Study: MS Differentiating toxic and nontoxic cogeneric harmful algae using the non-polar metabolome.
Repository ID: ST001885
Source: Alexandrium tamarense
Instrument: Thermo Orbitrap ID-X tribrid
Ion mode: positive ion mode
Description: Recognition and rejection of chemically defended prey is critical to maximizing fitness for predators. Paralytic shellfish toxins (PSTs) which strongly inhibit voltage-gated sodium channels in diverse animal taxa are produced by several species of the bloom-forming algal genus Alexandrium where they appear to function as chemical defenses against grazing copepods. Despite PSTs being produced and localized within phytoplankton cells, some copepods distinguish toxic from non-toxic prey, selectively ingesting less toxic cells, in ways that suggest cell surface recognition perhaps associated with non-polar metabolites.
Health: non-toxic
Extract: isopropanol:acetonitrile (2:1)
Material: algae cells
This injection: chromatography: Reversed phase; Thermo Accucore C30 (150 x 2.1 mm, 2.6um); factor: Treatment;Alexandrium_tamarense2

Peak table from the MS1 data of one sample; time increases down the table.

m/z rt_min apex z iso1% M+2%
367.336 3.57 1.2e6 - - -
173.449 3.57 7.6e5 - - -
842.578 3.58 1.1e6 1 49 -
1099.639 3.58 1.1e6 - - -
762.528 3.59 2.6e6 1 66 -
956.631 3.59 2.3e6 - - -
173.448 3.59 1.7e6 - - -
588.462 3.59 7.3e5 - - -
750.528 3.60 2.0e6 1 34 -
614.478 3.60 1.2e6 1 61 -
602.478 3.61 8.7e5 - - -
700.551 3.61 8.6e5 - - -
900.560 3.62 5.4e6 1 69 17
631.433 3.62 1.9e6 1 42 -
609.451 3.62 1.8e6 1 36 -
654.509 3.62 1.7e6 1 43 -
591.441 3.62 1.1e6 - - -
889.576 3.63 1.2e6 - - -
335.258 3.63 8.3e5 - - -
840.635 3.64 4.8e6 1 55 15
748.549 3.64 3.1e6 1 43 26
1061.809 3.64 2.7e6 1 68 13
1083.790 3.64 1.7e6 1 72 -
747.502 3.64 1.6e6 1 49 -
575.445 3.64 1.2e6 - - -
604.461 3.65 2.2e6 1 38 -
1495.085 3.65 7.6e5 - - -
756.599 3.65 7.1e5 1 51 -
1099.785 3.66 1.7e6 1 70 -
1187.850 3.66 9.3e5 1 82 -
548.405 3.66 7.7e5 - - -
547.403 3.67 4.2e6 1 26 -
1203.845 3.67 3.4e6 1 67 20
635.467 3.67 3.0e6 1 41 -
966.682 3.67 2.6e6 1 57 22
617.457 3.67 1.0e6 - - -
1094.830 3.67 1.0e6 1 58 -
726.531 3.67 8.9e5 - - -
768.578 3.67 8.8e5 1 78 -
1077.804 3.67 8.7e5 1 54 -
648.523 3.67 4.2e6 1 36 9
1110.825 3.67 2.7e6 1 61 25
1115.780 3.67 1.9e6 1 84 -
1198.889 3.67 1.8e6 1 117 60
698.499 3.67 1.7e6 1 57 -
786.625 3.67 1.1e6 1 40 -
620.491 3.67 8.9e5 1 40 -
359.258 3.67 7.3e5 - - -
333.242 3.68 8.7e5 1 34 -
915.624 3.68 7.4e5 - - -
1222.889 3.70 2.3e6 1 79 38
1227.845 3.70 2.3e6 1 78 45
956.631 3.70 1.3e6 1 69 23
624.593 3.70 1.1e6 1 52 -
669.449 3.70 1.0e6 1 40 -
940.687 3.70 9.9e5 1 69 -
692.525 3.70 9.7e5 1 38 -
659.467 3.71 2.9e6 1 47 11
697.423 3.71 1.4e6 1 38 -
692.567 3.71 1.4e6 1 44 -
688.491 3.71 1.3e6 1 37 -
641.456 3.71 1.3e6 1 54 -
1315.909 3.71 1.2e6 1 72 41
914.620 3.71 1.2e6 - - -
385.274 3.71 9.3e5 1 32 -
916.629 3.71 7.9e5 1 55 -
371.316 3.71 7.1e5 - - -
331.227 3.71 7.1e5 - - -
1339.909 3.72 1.9e6 1 94 43
703.505 3.72 1.8e6 1 41 18
858.646 3.73 2.6e6 1 53 -
924.693 3.73 2.5e6 1 64 23
640.588 3.73 7.2e5 1 44 -
812.544 3.74 2.6e6 1 52 13
1149.654 3.74 1.4e6 1 69 29
821.589 3.74 1.3e6 - - -
771.502 3.74 8.0e5 1 40 -
610.577 3.74 7.7e5 1 37 -
766.547 3.75 1.9e6 1 42 -
436.342 3.75 8.5e5 1 26 -
1044.668 3.76 3.5e6 1 59 21
717.526 3.76 2.2e6 1 43 -
649.552 3.76 7.2e5 - - -
792.563 3.77 1.5e6 1 51 -
838.619 3.77 1.1e6 1 57 -
625.444 3.77 9.5e5 1 34 -
627.460 3.78 1.5e6 - - -
937.586 3.78 8.4e5 - - -
1243.909 3.79 2.0e6 - - -
593.457 3.79 1.9e6 1 29 -
712.572 3.79 1.7e6 1 37 -
636.520 3.79 9.9e5 1 40 -
650.536 3.79 9.8e5 1 35 -
611.467 3.79 4.6e6 1 42 8
622.504 3.79 1.5e6 1 45 -
842.650 3.79 1.1e6 1 57 -
349.237 3.79 9.8e5 - - -
834.564 3.79 7.3e5 1 54 -
335.258 3.79 7.1e5 - - -
881.610 3.80 1.4e6 1 57 -
1434.049 3.80 1.3e6 - - -
576.462 3.81 4.6e6 1 47 -
640.494 3.81 8.5e5 - - -
794.202 3.82 1.8e6 - - -
807.083 3.82 1.7e6 - - -
173.449 3.83 2.0e6 - - -
721.502 3.84 1.0e6 - - -
738.528 3.85 3.7e6 1 53 -
1850.652 3.85 7.7e5 - - -
1609.185 3.86 2.2e6 1 135 48
1622.182 3.86 1.8e6 1 88 -
1500.169 3.86 1.3e6 1 76 -
808.098 3.86 1.1e6 - - -
795.191 3.86 8.7e5 - - -
200.276 3.86 7.6e5 - - -
602.478 3.87 3.5e6 1 29 -
549.488 3.87 1.0e6 - - -
173.448 3.88 2.7e6 - - -
764.544 3.89 2.3e6 - - -
928.636 3.89 1.1e6 1 57 -
1470.064 3.89 8.9e5 - - -
864.656 3.89 8.5e5 - - -
666.510 3.89 7.8e5 - - -
661.483 3.90 5.0e6 1 46 14
1484.065 3.90 2.3e6 - - -
744.599 3.90 1.9e6 1 51 -
728.567 3.90 1.5e6 1 61 -
396.420 3.90 1.2e6 - - -
812.597 3.90 9.6e5 - - -
1481.069 3.90 2.6e6 1 87 -
643.472 3.90 2.1e6 1 46 -
768.578 3.90 1.6e6 1 68 -
726.531 3.90 1.1e6 - - -
333.242 3.91 3.1e6 1 32 -
1343.940 3.91 2.0e6 1 84 -
385.274 3.91 9.4e5 - - -
782.593 3.91 8.8e5 - - -
776.546 3.91 8.3e5 1 51 -
738.507 3.91 7.6e5 - - -
745.502 3.92 8.3e5 - - -
768.562 3.93 3.6e6 - - -
573.488 3.93 1.8e6 - - -
622.504 3.93 1.6e6 1 39 61
349.237 3.93 1.4e6 - - -
635.503 3.93 8.6e5 1 39 -
699.439 3.93 7.7e5 - - -
852.677 3.93 7.6e5 1 79 -
570.488 3.93 7.6e5 - - -
588.499 3.94 2.7e6 1 48 -
765.541 3.94 1.7e6 1 50 -
726.588 3.94 1.4e6 1 56 -
627.460 3.94 7.5e5 - - -
858.645 3.94 7.2e5 - - -
705.520 3.95 8.9e5 1 66 -
982.646 3.96 3.5e6 1 62 21
769.566 3.96 1.5e6 - - -
676.493 3.96 7.3e5 - - -
644.492 3.97 2.7e6 1 41 -
839.528 3.97 2.2e6 1 44 13
471.404 3.97 2.1e6 1 33 -
488.431 3.97 2.0e6 1 28 -
558.509 3.97 8.8e5 1 30 -
772.573 3.97 8.1e5 1 41 -
516.462 3.98 2.6e6 1 36 -
752.567 3.99 5.4e6 1 49 12
895.844 3.99 1.3e6 1 59 -
815.724 4.00 1.5e6 1 63 18
794.578 4.01 3.6e6 1 50 12
469.484 4.01 1.6e6 - - -
936.991 4.01 1.2e6 1 61 22
624.520 4.01 9.9e5 1 42 -
659.465 4.01 4.0e6 1 44 12
470.504 4.01 3.8e6 1 33 6
682.541 4.01 3.2e6 1 57 14
1061.922 4.01 2.1e6 1 60 30
498.536 4.01 1.6e6 1 40 10
882.615 4.01 1.5e6 1 45 17
447.429 4.01 1.4e6 1 45 -
637.483 4.01 1.3e6 1 36 -
860.588 4.01 1.2e6 1 68 -
714.507 4.01 1.0e6 1 41 -
653.475 4.01 9.0e5 1 46 -
1035.907 4.01 7.9e5 1 58 37
522.597 4.01 7.6e5 - - -
985.891 4.02 2.0e6 1 53 17
1007.873 4.02 1.4e6 1 54 22
632.492 4.02 1.2e6 1 42 -
1143.878 4.02 1.1e6 1 66 36
649.519 4.02 7.3e5 1 49 -
633.449 4.03 2.4e6 1 41 6
543.441 4.03 1.2e6 1 33 -
822.586 4.03 1.0e6 - - -
633.507 4.03 9.9e5 1 42 -
575.504 4.03 9.0e5 1 45 -
604.515 4.03 7.5e5 - - -
1219.909 4.03 7.0e5 1 91 50
561.451 4.04 2.5e6 1 30 -
606.509 4.04 2.2e6 1 33 -
744.562 4.04 2.1e6 1 50 -
656.525 4.04 1.4e6 1 40 -
